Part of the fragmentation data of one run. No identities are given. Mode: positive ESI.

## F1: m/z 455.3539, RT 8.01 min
strong (>30%): 453.357 439.428 437.331 436.365 424.326 413.375 288.238 277.179 248.150 233.232 225.134 189.167 188.152 187.169 177.169 163.145 160.123 159.113 156.133 155.106 153.152 143.065 141.184 137.132 135.117 121.098 109.101 97.101

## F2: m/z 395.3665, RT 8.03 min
strong (>30%): 395.368
medium (5-30%): 393.353 393.201 377.329 290.310 255.216 243.103 239.164 236.916 201.161 195.127 193.194 187.049 173.126 166.160 160.117 158.105 149.132 145.098 135.142 135.113 133.084 121.100 109.101 105.067 97.114 95.083 85.097

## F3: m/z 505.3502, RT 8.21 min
strong (>30%): 505.350
medium (5-30%): 469.386 463.344 331.174 251.121 193.155 173.134 139.108 102.059
weak (<5%): 502.372 487.429 468.373 385.314 381.775 365.142 328.299 309.286 285.212 283.288 254.211 217.199 147.087 137.098 125.091 125.058 119.048 99.113 97.099

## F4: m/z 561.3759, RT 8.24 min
strong (>30%): 561.376
medium (5-30%): 559.406 559.336 551.301 529.451 523.391 469.283 445.365 411.365 405.346 338.104 337.098 307.154 283.127 281.294 249.107 246.149 245.149 233.198 226.101 195.131 193.119 191.135 169.117 165.141 163.112 126.060 95.084

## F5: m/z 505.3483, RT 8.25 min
strong (>30%): 505.351 503.354 503.281 469.382
medium (5-30%): 503.345 503.240 488.399 438.399 437.251 358.262 357.273 296.209 229.141 195.097 193.144 187.106 182.120 166.131 166.103 157.118 139.108 127.071 123.116 122.093 117.086 109.093 93.073 83.059

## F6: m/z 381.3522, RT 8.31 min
strong (>30%): 381.353
medium (5-30%): 379.315 300.343 256.215 227.182 214.166 213.164 189.158 186.137 173.128 161.077 159.119 157.095 147.115 146.103 145.098 135.144 135.115 133.120 131.084 127.087 123.119 109.099 95.084 89.868 81.898 81.069 75.879

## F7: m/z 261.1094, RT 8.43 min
strong (>30%): 261.110
medium (5-30%): 243.128 225.148 225.120 219.143 213.937 194.805 191.103 181.121 166.098 161.135 131.169
weak (<5%): 161.092 90.033

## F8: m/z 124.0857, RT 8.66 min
strong (>30%): 124.085
medium (5-30%): 107.059 98.962
weak (<5%): 80.091

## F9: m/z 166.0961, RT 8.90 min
strong (>30%): 166.096 124.085
medium (5-30%): 151.009 149.073 148.080 125.962 125.089 124.166 124.038 123.083 122.880 120.078 107.061

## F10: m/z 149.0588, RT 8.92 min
strong (>30%): 149.060 105.030

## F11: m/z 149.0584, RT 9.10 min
strong (>30%): 149.060
medium (5-30%): 105.032 80.948
weak (<5%): 108.101 100.860

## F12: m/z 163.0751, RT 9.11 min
strong (>30%): 163.078 146.057 123.092 122.115 106.035 105.032
medium (5-30%): 148.080 117.961

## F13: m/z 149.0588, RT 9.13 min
strong (>30%): 149.059 133.040 106.042 105.032
medium (5-30%): 79.054

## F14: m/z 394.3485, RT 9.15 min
strong (>30%): 394.347
medium (5-30%): 379.300 377.328 339.118 337.261 337.101 325.200 324.179 322.254 319.177 311.121 281.204 274.999 258.192 251.162 247.130 242.047 241.207 226.944 195.205 195.121 163.147 161.100 155.126 151.095 144.978 123.116 111.118

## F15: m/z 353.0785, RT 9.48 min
strong (>30%): 353.076 351.214 217.080
medium (5-30%): 351.271 351.173 335.314 334.303 333.202 329.165 318.747 306.085 295.095 293.141 284.812 283.104 275.157 274.804 250.887 226.951 225.032 220.071 216.927 216.111 176.103 168.951 140.980 115.107 115.078

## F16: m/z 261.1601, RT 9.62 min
strong (>30%): 261.161
medium (5-30%): 245.165 232.817 224.244 217.156 210.874 209.192 208.184 204.099 203.100 175.061 164.147 126.051
weak (<5%): 259.126 239.130 225.193 211.776 193.126 192.152 185.143 165.150 154.112 147.147 90.994 84.966 81.097

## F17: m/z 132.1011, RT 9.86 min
strong (>30%): 132.100 86.093
medium (5-30%): 90.971
weak (<5%): 117.849

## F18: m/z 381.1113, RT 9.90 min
strong (>30%): 379.209 364.330 363.309 343.654 343.156 339.235 337.213 310.311 283.161 264.137 258.150 254.148 243.947 242.932 236.103 230.193 216.918 204.054 195.130 184.886 178.050 175.131 153.014 152.098 117.091 106.946
medium (5-30%): 335.216 226.957

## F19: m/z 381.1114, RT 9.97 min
strong (>30%): 381.108 363.307 360.369 359.241 352.074 254.243 239.097 233.071 214.918 165.091 149.059
medium (5-30%): 364.313 343.186 342.406 340.859 338.233 337.159 337.053 325.085 308.769 298.860 262.892 232.934 232.813 225.086 195.125 162.022 140.010

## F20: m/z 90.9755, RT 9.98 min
strong (>30%): 89.000 88.022 79.017
medium (5-30%): 88.002 87.006 81.931 79.105 74.938

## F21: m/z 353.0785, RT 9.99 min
strong (>30%): 353.079 351.218 329.075 286.856 86.062
medium (5-30%): 351.130 344.779 336.994 334.252 331.156 330.827 324.981 321.365 309.171 304.810 287.145 286.176 285.181 274.886 266.995 252.926 230.139 217.029 216.983 215.107 178.897 174.997 162.062

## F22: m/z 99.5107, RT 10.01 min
strong (>30%): 87.003
medium (5-30%): 98.005 97.007 96.008 93.972 92.948 91.005 90.947 90.007 88.005 77.996 74.932

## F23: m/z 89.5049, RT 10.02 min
strong (>30%): 87.003
medium (5-30%): 88.003 79.031 77.995 77.001
weak (<5%): 86.948 79.018

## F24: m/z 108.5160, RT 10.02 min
strong (>30%): 87.002 86.004
medium (5-30%): 105.012 104.038 100.078 99.018 98.014 97.930 96.006 95.015 90.945 82.997 77.996 77.088
weak (<5%): 100.023 98.901

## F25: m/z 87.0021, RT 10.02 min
strong (>30%): 87.003 80.237

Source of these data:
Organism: Homo sapiens
Instrument: maXis
Preparation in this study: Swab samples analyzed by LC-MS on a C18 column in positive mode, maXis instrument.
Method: C18 column, positive mode, maXis
Material: skin swab, navel
Dataset: Surferbiome London
Keywords: surferbiome, american gut
